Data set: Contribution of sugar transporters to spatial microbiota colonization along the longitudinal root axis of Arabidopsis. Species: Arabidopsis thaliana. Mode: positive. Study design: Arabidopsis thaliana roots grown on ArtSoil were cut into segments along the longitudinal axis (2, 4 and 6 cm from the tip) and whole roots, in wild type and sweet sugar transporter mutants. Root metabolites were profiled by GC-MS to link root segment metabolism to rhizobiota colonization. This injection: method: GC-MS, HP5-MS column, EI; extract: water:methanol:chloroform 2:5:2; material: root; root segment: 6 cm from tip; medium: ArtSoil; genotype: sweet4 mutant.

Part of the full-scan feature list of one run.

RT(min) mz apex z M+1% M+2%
13.56 84.0 5.1e3 - - -
13.56 140.0 5.1e3 - - -
13.56 302.1 4.3e3 - - -
13.56 112.0 4.3e3 - - -
13.56 86.0 3.7e3 - - -
13.56 202.1 2.7e3 - - -
13.56 118.0 2.5e3 - - -
13.56 141.0 2.3e3 - - -
13.56 98.0 2.3e3 - - -
13.56 213.0 2.3e3 - - -
13.56 303.0 2.1e3 - - -
13.56 183.0 2.1e3 - - -
13.56 153.0 2.0e3 - - -
13.56 167.0 1.9e3 - - -
13.56 190.0 1.9e3 - - -
13.56 329.1 1.7e3 - - -
13.56 212.0 1.4e3 - - -
13.56 216.1 7.4e3 - - -
13.56 231.1 6.2e3 - - -
13.56 113.0 5.5e3 - - -
13.56 258.1 5.5e3 - - -
13.56 144.0 3.5e3 - - -
13.56 102.0 3.4e3 - - -
13.56 61.0 3.4e3 - - -
13.56 150.0 3.3e3 - - -
13.56 119.0 2.8e3 - - -
13.56 200.0 2.1e3 - - -
13.56 214.0 2.0e3 - - -
13.56 90.0 1.8e3 - - -
13.57 221.0 4.4e3 - - -
13.57 259.0 2.5e3 - - -
13.57 81.0 1.8e3 - - -
13.57 137.0 1.6e3 - - -
13.57 151.0 1.6e3 - - -
13.57 93.0 1.6e3 - - -
13.57 186.9 1.5e3 - - -
13.57 185.0 1.5e3 - - -
13.57 243.1 6.0e3 - - -
13.57 291.1 4.9e3 - - -
13.57 105.0 4.4e3 - - -
13.57 345.1 3.8e3 - - -
13.57 91.0 3.2e3 - - -
13.57 89.0 2.3e3 - - -
13.57 163.0 3.1e3 - - -
13.57 319.1 3.0e3 1 36 -
13.57 317.1 2.6e3 - - -
13.57 135.0 2.6e3 - - -
13.57 99.0 2.4e3 - - -
13.57 66.9 2.0e3 - - -
13.57 177.0 1.8e3 - - -
13.57 435.1 1.6e3 1 32 -
13.58 169.0 6.6e3 1 21 -
13.58 143.0 4.7e3 - - -
13.58 331.1 3.2e3 - - -
13.58 318.1 3.0e3 - - -
13.58 255.0 2.7e3 - - -
13.58 215.0 2.5e3 - - -
13.58 346.1 1.8e3 - - -
13.58 271.1 1.7e3 - - -
13.58 332.1 1.4e3 - - -
13.59 253.0 2.3e3 - - -
13.62 333.1 2.4e3 - - -
13.62 292.1 1.0e4 - - -
13.62 293.1 3.5e3 - - -
13.62 294.0 1.6e3 - - -
13.63 206.0 1.5e3 - - -
13.64 204.1 1.2e4 - - -
13.68 317.1 5.2e3 1 23 19
13.68 201.1 3.7e3 - - -
13.68 251.0 2.2e3 - - -
13.68 152.0 1.8e3 - - -
13.68 104.0 1.7e3 - - -
13.69 295.1 1.2e4 1 30 9
13.69 140.0 1.4e3 - - -
13.69 247.1 4.0e3 1 24 -
13.69 221.0 3.8e3 1 26 -
13.69 356.1 1.9e3 1 33 18
13.69 220.0 1.6e3 - - -
13.70 257.1 2.9e3 - - -
13.70 188.0 2.4e3 - - -
13.70 370.1 1.5e3 - - -
13.75 189.0 3.1e3 - - -
13.75 305.1 2.9e3 - - -
13.75 307.1 3.4e3 - - -
13.75 205.1 3.3e3 - - -
13.75 333.1 2.4e3 - - -
13.75 277.1 2.1e3 - - -
13.79 90.0 1.6e3 - - -
13.79 145.0 1.4e3 - - -
13.80 118.0 6.6e3 - - -
13.80 280.1 3.9e3 - - -
13.80 309.1 3.4e3 - - -
13.80 257.0 2.2e3 - - -
13.80 310.0 1.4e3 - - -
13.82 91.0 3.1e3 - - -
13.82 214.1 9.7e3 1 21 -
13.82 121.0 6.8e3 1 12 -
13.82 120.0 6.7e3 - - -
13.82 93.0 2.6e3 - - -
13.82 94.0 2.2e3 - - -
13.82 65.0 2.1e3 - - -
13.84 172.0 1.8e3 - - -
13.84 116.0 2.2e3 - - -
13.84 307.1 1.6e3 1 29 -
13.84 218.1 1.7e3 - - -
13.85 334.2 6.2e3 1 30 15
13.85 128.0 4.1e3 - - -
13.85 244.1 3.8e3 - - -
13.85 258.0 1.8e3 - - -
13.85 392.1 4.3e3 1 38 17
13.85 302.1 2.7e3 1 32 24
13.86 276.0 1.8e3 - - -
13.86 204.1 6.8e3 - - -
13.87 205.0 1.9e3 - - -
13.88 282.0 1.7e3 - - -
13.88 295.0 1.6e3 - - -
13.88 266.9 1.9e3 1 26 -
13.89 355.1 8.9e3 1 37 26
13.89 221.1 8.6e3 1 23 16
13.89 208.0 1.5e3 - - -
13.89 341.0 6.3e3 1 36 26
13.89 281.0 5.1e3 - - -
13.89 324.9 1.5e3 - - -
13.89 401.0 2.7e3 - - -
13.91 118.0 2.3e3 - - -
13.92 230.0 1.9e3 - - -
13.92 246.1 3.5e3 1 25 12
13.92 305.1 2.6e3 - - -
13.92 270.0 2.5e3 - - -
13.92 255.0 1.4e3 - - -
13.93 299.0 2.2e3 - - -
13.95 199.1 5.6e3 - - -
13.95 109.0 1.7e3 - - -
13.96 193.0 2.6e3 - - -
13.97 142.0 4.2e3 - - -
13.97 218.0 2.9e3 - - -
13.97 217.1 9.6e3 - - -
13.97 174.0 2.9e3 - - -
13.97 189.0 2.6e3 - - -
13.97 219.0 2.0e3 - - -
13.97 203.0 1.6e3 - - -
13.99 256.1 2.4e3 - - -
13.99 157.0 3.9e3 - - -
14.00 258.0 2.4e3 - - -
14.00 115.0 3.2e3 - - -
14.00 292.1 2.5e3 - - -
14.00 129.0 7.5e3 - - -
14.00 333.1 4.1e3 1 37 18
14.01 305.1 8.4e3 1 32 20
14.01 231.0 5.3e3 - - -
14.01 143.0 3.6e3 - - -
14.01 67.0 3.6e3 - - -
14.01 303.1 3.3e3 - - -
14.01 184.0 2.2e3 - - -
14.01 245.0 2.1e3 - - -
14.01 99.0 1.8e3 - - -
14.01 232.0 1.5e3 - - -
14.01 211.0 1.3e4 1 17 19
14.01 465.2 1.0e4 1 40 25
14.01 257.0 8.8e3 - - -
14.01 133.0 8.8e3 - - -
14.01 183.0 8.6e3 - - -
14.01 285.0 3.8e3 1 29 28
14.01 185.0 3.3e3 - - -
14.01 319.1 3.1e3 1 34 20
14.01 229.1 2.8e3 - - -
14.01 301.0 2.7e3 1 26 -
14.01 116.0 2.2e3 - - -
14.01 259.0 2.2e3 - - -
14.01 141.0 1.6e3 - - -
14.01 163.0 1.4e3 - - -
14.01 221.0 6.3e3 - - -
14.01 215.0 2.3e3 - - -
14.01 190.0 1.9e3 - - -
14.01 171.0 1.6e3 - - -
14.02 222.0 2.0e3 - - -
14.07 109.9 1.7e3 - - -
14.08 160.0 1.7e3 - - -
14.08 132.0 7.1e3 - - -
14.08 258.2 7.0e3 1 24 13
14.08 145.0 4.3e3 - - -
14.08 201.1 1.6e3 - - -
14.09 129.0 6.3e3 - - -
14.09 95.0 1.6e3 - - -
14.10 217.1 1.0e4 - - -
14.10 179.0 2.5e3 - - -
14.10 209.1 7.9e3 - - -
14.10 218.1 3.6e3 - - -
14.10 210.1 2.1e3 - - -
14.11 118.0 9.6e3 - - -
14.11 224.1 6.7e3 1 21 22
14.11 119.0 2.8e3 - - -
14.11 194.0 2.7e3 - - -
14.11 193.0 1.5e3 - - -
14.11 191.0 3.4e3 - - -
14.11 189.0 2.6e3 - - -
14.11 305.1 2.5e3 - - -
14.11 192.0 1.5e3 - - -
14.12 333.1 6.5e3 1 35 17
14.12 292.1 6.4e3 - - -
